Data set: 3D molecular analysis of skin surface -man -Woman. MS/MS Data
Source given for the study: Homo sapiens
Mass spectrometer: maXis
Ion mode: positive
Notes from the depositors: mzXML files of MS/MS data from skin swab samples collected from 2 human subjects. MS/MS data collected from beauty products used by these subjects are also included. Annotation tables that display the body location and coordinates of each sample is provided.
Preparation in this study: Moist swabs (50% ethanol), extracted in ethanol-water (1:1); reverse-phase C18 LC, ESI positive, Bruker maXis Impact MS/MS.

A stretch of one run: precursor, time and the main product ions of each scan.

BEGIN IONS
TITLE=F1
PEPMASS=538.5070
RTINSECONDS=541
129.984 55
134.997 64
158.967 52
184.889 53
197.972 56
226.953 62
269.254 74
270.974 58
315.010 55
336.920 55
362.921 52
365.267 71
381.849 53
401.926 67
413.239 52
430.913 58
458.939 52
468.922 82
471.805 55
495.835 52
504.320 58
507.311 86
522.483 70
527.398 55
535.903 59
536.339 100
536.413 80
536.475 68
END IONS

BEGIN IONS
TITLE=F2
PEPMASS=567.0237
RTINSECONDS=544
152.986 35
184.887 21
226.041 27
226.953 100
227.954 30
247.926 22
287.142 33
293.993 33
294.934 26
294.994 28
297.003 25
314.057 38
347.825 35
352.852 30
361.055 22
362.929 57
364.108 38
364.933 30
365.872 33
370.664 30
379.105 22
381.297 23
430.915 51
498.910 38
527.315 22
529.305 28
564.690 29
565.428 26
END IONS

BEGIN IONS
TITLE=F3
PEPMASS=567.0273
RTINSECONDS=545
118.959 26
158.966 20
203.983 20
217.928 18
218.274 16
226.949 100
227.954 14
242.964 16
282.281 13
294.939 29
298.019 17
333.285 17
362.925 98
363.931 18
364.914 14
365.887 14
367.232 13
430.916 42
431.926 23
448.364 17
490.250 21
496.398 16
498.226 14
498.928 18
525.809 21
532.344 17
564.390 14
564.638 18
END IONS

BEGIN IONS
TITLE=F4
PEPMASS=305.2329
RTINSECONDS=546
138.902 65
158.975 18
160.996 71
228.847 100
237.113 69
240.968 67
241.159 64
262.712 58
303.101 98
303.128 87
END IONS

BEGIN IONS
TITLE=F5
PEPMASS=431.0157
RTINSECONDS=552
144.882 9
154.969 8
158.959 9
158.977 13
226.948 100
227.161 2
227.953 23
251.038 15
265.953 8
294.936 15
301.143 7
320.867 4
341.295 7
362.934 8
393.026 5
424.125 6
429.209 6
429.276 6
429.324 16
429.372 7
END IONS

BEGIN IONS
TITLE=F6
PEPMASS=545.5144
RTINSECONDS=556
113.940 46
205.001 42
245.162 50
261.194 51
271.026 100
284.019 66
309.010 43
363.262 64
381.361 47
407.841 66
408.046 50
412.985 58
422.019 53
423.357 47
431.428 54
450.240 74
475.019 95
481.361 73
486.428 43
500.048 51
505.443 72
507.722 51
515.852 53
542.992 65
543.047 55
543.340 51
543.481 51
END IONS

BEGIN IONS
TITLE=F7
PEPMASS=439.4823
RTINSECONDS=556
213.065 26
216.963 23
238.945 26
243.026 15
257.147 19
273.152 19
275.829 13
307.699 22
326.862 19
337.971 19
371.248 37
373.232 20
406.291 21
420.111 14
425.706 21
437.312 100
437.429 19
END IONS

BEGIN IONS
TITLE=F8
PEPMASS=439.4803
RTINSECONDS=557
75.962 26
86.090 18
135.012 32
214.048 21
218.919 22
266.961 23
270.971 14
306.930 20
323.948 13
357.157 29
372.967 19
373.294 17
397.834 25
433.114 20
433.694 17
434.839 17
435.137 11
436.758 9
437.237 100
437.357 20
437.756 28
END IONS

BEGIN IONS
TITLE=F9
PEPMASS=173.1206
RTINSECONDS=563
100.064 21
102.981 100
110.031 69
END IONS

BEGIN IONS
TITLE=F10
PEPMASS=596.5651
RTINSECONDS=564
125.933 75
202.990 80
214.135 77
226.952 70
309.984 82
340.146 72
356.236 68
418.262 67
427.135 75
430.923 60
431.918 65
514.618 62
522.839 73
524.843 68
560.316 100
566.314 60
566.929 82
567.669 68
576.062 87
581.534 78
584.469 63
593.688 67
594.318 62
594.427 63
END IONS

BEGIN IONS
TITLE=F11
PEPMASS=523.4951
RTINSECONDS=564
270.974 100
285.140 73
288.794 91
393.346 80
453.392 71
456.828 71
470.393 62
480.223 70
498.911 79
509.413 68
518.177 68
521.189 73
521.247 68
521.284 66
521.329 61
521.859 71
END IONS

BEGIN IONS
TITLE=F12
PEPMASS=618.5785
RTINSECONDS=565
135.016 56
200.945 67
226.952 74
256.958 61
264.936 75
336.931 54
352.348 51
360.756 89
362.924 67
422.231 67
423.020 67
481.894 69
491.344 64
497.410 62
513.951 67
549.490 74
566.878 62
577.415 72
596.076 100
607.227 100
607.939 66
613.855 52
615.399 87
615.591 56
616.006 64
616.430 75
616.457 92
617.044 66
END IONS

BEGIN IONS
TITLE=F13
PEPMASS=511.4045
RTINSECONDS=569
106.128 44
142.940 100
143.935 33
144.937 41
226.957 9
242.930 37
243.936 34
284.300 26
396.937 24
425.171 21
437.489 21
468.371 38
471.796 28
493.397 25
497.360 19
507.264 30
508.295 33
508.307 30
508.327 23
508.417 28
509.409 21
511.400 26
END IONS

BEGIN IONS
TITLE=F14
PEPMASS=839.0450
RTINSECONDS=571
158.962 16
226.953 100
227.953 25
294.933 24
298.923 17
362.926 79
385.149 16
430.911 17
437.176 18
498.914 24
566.882 25
566.919 17
634.886 16
702.861 52
704.844 16
770.858 22
772.487 23
772.509 21
772.524 19
772.601 16
787.475 21
787.994 19
814.810 23
815.821 23
816.890 18
825.266 18
835.630 45
836.058 22
END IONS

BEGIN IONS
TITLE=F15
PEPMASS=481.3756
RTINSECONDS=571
133.067 83
243.932 43
298.926 75
318.189 41
343.950 70
345.232 48
347.980 65
357.287 84
371.166 81
399.116 60
409.228 49
411.917 59
429.299 54
432.877 57
440.361 43
447.277 84
479.255 89
479.339 62
479.455 64
479.845 100
END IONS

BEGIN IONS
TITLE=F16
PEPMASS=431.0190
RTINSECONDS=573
158.962 13
178.094 5
204.045 7
226.950 100
227.963 6
228.948 5
247.127 7
265.978 6
274.024 4
289.100 8
293.993 5
294.936 5
296.951 5
306.044 4
361.114 6
362.923 5
397.229 8
405.881 2
428.310 4
429.072 2
429.169 5
429.220 4
429.277 7
429.322 7
429.358 6
END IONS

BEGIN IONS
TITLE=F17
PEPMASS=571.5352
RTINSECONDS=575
158.973 21
231.097 20
240.251 59
270.975 36
289.196 23
297.092 26
300.990 19
335.672 16
362.931 18
371.944 18
393.313 22
394.336 32
420.947 20
430.909 16
483.213 24
487.289 16
500.248 18
506.982 17
533.248 18
534.835 17
541.097 20
545.373 17
546.805 23
568.423 100
569.310 56
569.423 19
569.453 18
569.618 19
END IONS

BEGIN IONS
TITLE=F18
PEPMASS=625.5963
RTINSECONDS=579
107.965 59
148.936 63
226.953 100
235.947 53
256.270 64
263.125 58
270.971 55
286.948 70
293.158 60
293.990 51
294.939 64
315.317 60
362.924 49
366.904 55
393.204 68
488.875 50
489.894 70
547.481 53
571.805 55
576.893 51
589.086 53
599.627 64
622.452 53
622.999 63
623.354 86
623.421 49
623.937 63
623.982 80
END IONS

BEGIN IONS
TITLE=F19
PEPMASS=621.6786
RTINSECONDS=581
117.091 60
125.137 51
148.984 50
150.950 66
173.075 58
197.225 79
213.221 59
226.942 100
255.267 67
265.953 64
271.983 51
276.157 69
312.683 56
313.308 75
349.039 48
362.921 55
397.230 66
420.895 55
433.958 55
498.910 58
552.922 48
592.374 56
601.367 60
606.359 76
618.373 75
618.922 49
619.452 56
620.130 60
END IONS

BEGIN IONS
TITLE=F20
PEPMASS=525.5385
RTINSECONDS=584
126.895 100
134.997 64
173.077 96
184.889 72
187.024 75
199.090 60
226.955 77
320.860 91
349.775 53
351.829 57
359.389 60
362.921 77
388.852 51
446.200 58
451.372 64
465.168 62
467.364 55
484.146 51
522.247 62
522.593 55
523.047 94
523.079 72
523.288 72
523.439 55
523.593 79
END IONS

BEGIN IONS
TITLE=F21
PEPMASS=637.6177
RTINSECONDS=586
119.072 19
158.965 13
226.948 61
237.143 30
254.067 16
265.963 17
333.965 13
362.927 47
364.903 13
383.195 14
383.234 13
401.940 15
430.913 100
430.971 13
432.908 26
433.934 14
435.224 15
498.891 26
553.302 13
567.318 14
569.315 18
572.243 14
581.337 13
603.443 39
604.426 18
604.837 19
606.369 21
613.125 15
END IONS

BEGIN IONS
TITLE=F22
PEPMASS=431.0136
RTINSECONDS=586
157.883 5
158.966 17
159.967 5
182.917 5
199.813 5
226.841 7
226.951 100
227.761 4
227.954 6
228.958 4
230.131 3
294.934 5
295.965 5
311.296 5
362.936 5
364.040 3
387.143 6
389.107 4
397.234 6
428.229 4
428.311 7
428.731 6
429.106 7
429.182 8
429.246 6
429.286 6
429.321 10
END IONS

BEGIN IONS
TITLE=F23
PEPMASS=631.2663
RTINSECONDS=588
90.976 20
146.999 14
148.935 21
158.967 15
164.981 16
173.077 20
203.923 14
226.952 83
247.059 14
271.000 14
271.977 16
294.938 17
294.984 15
352.893 19
362.926 100
363.924 15
410.336 14
430.912 40
431.914 17
497.529 15
510.842 16
560.481 15
568.608 21
596.313 17
621.167 16
628.104 20
629.511 17
629.761 21
END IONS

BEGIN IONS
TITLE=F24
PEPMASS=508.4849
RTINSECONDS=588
129.987 67
188.953 67
217.112 53
238.989 75
250.263 75
255.977 65
260.052 85
270.997 64
281.880 100
306.895 56
328.050 49
338.265 47
349.340 65
353.241 73
371.147 65
371.883 89
371.952 71
377.178 78
381.308 47
421.217 60
431.025 49
437.239 53
477.340 58
479.325 62
489.771 84
493.472 47
506.240 65
END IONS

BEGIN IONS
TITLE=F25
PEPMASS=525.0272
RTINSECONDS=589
169.202 65
191.214 57
226.949 53
231.059 48
252.879 64
253.066 41
265.970 67
320.861 47
321.991 56
366.048 39
391.986 51
392.924 47
409.325 44
453.396 35
455.254 37
456.847 36
458.946 35
459.897 31
470.398 100
488.913 41
509.930 25
509.962 25
521.330 44
522.407 43
522.584 77
523.267 71
523.367 39
523.467 27
END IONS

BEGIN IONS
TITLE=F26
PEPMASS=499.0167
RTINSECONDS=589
97.103 12
104.868 8
120.986 8
144.121 9
153.006 6
156.942 10
158.969 8
199.847 9
211.242 10
226.952 100
227.958 18
228.967 9
243.961 10
261.240 6
294.941 10
362.930 28
366.333 7
430.917 7
433.213 6
458.950 8
474.303 8
496.339 9
496.394 8
496.815 8
497.225 6
497.259 9
497.294 8
497.383 8
END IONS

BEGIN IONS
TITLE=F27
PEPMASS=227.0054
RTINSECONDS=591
124.113 30
141.972 14
148.904 41
158.965 100
159.960 24
167.143 17
170.008 23
179.838 32
185.155 15
204.040 44
204.213 6
225.115 40
END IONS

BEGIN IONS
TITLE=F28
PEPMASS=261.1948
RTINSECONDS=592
122.102 90
130.928 69
181.993 100
187.060 80
189.915 39
259.081 71
259.088 98
259.154 84
END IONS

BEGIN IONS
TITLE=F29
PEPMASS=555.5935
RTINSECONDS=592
144.930 30
196.095 28
226.961 35
281.937 29
284.914 40
286.910 27
286.957 33
294.935 37
352.897 32
354.889 30
381.305 37
421.957 28
423.004 28
451.128 30
469.197 36
471.253 34
474.962 41
483.215 28
498.911 27
519.496 28
524.346 30
524.398 100
524.920 38
552.355 24
552.385 36
553.288 32
553.364 30
553.480 27
END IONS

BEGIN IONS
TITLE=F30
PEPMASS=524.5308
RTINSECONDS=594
141.163 45
190.827 33
226.950 34
228.947 30
252.886 54
285.110 40
289.942 40
359.719 55
388.939 41
438.027 31
439.332 45
440.099 29
451.379 100
452.385 34
453.160 41
454.147 36
456.840 44
456.873 35
457.848 30
475.236 39
489.332 36
490.305 35
507.427 36
521.344 44
522.603 93
522.712 36
522.772 59
END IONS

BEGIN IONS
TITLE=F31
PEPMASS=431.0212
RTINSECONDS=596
106.030 7
158.963 19
199.102 9
220.083 6
223.919 10
226.952 100
227.953 7
228.949 6
249.979 7
265.071 5
270.970 6
292.916 8
294.932 11
295.705 6
295.972 6
296.979 5
311.288 8
312.251 7
331.091 8
354.199 5
358.183 5
362.930 10
388.099 4
395.258 9
415.255 6
429.176 6
429.274 8
429.314 12
END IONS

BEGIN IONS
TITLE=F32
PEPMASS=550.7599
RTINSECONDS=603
106.952 46
145.964 41
160.133 52
213.009 49
242.928 91
249.211 61
259.926 61
264.071 40
270.984 61
298.347 100
299.305 36
311.222 43
313.166 43
357.224 42
360.318 36
413.219 37
430.907 46
433.461 44
481.255 66
483.341 43
504.888 52
513.125 37
518.321 46
524.391 49
542.928 51
546.355 52
548.356 57
549.253 42
END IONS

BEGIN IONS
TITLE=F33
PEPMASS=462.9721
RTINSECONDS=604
120.984 43
158.964 26
226.952 100
242.927 32
244.866 41
259.914 43
286.997 26
327.902 19
355.125 40
359.921 20
362.921 26
362.948 13
392.939 28
393.215 41
419.055 23
436.275 23
439.902 48
460.302 50
461.250 35
461.327 40
END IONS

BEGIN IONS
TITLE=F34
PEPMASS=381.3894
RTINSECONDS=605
106.948 60
158.964 64
198.986 64
226.945 53
275.109 100
311.070 74
END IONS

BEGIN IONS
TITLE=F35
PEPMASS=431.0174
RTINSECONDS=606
131.173 10
158.963 42
158.978 16
159.967 11
190.101 9
226.951 100
227.947 8
229.998 2
232.901 10
265.956 7
311.302 8
319.048 7
390.037 6
397.250 12
429.168 8
429.242 9
429.328 7
END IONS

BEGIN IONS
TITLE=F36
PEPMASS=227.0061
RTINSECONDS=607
90.976 45
144.963 22
158.965 100
183.092 18
184.108 8
185.112 19
186.111 19
225.112 14
END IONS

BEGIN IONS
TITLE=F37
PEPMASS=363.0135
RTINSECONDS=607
89.099 11
155.964 10
158.964 68
159.967 4
171.221 10
190.947 15
226.948 100
289.216 13
319.194 12
335.278 11
361.106 24
361.152 17
361.236 15
END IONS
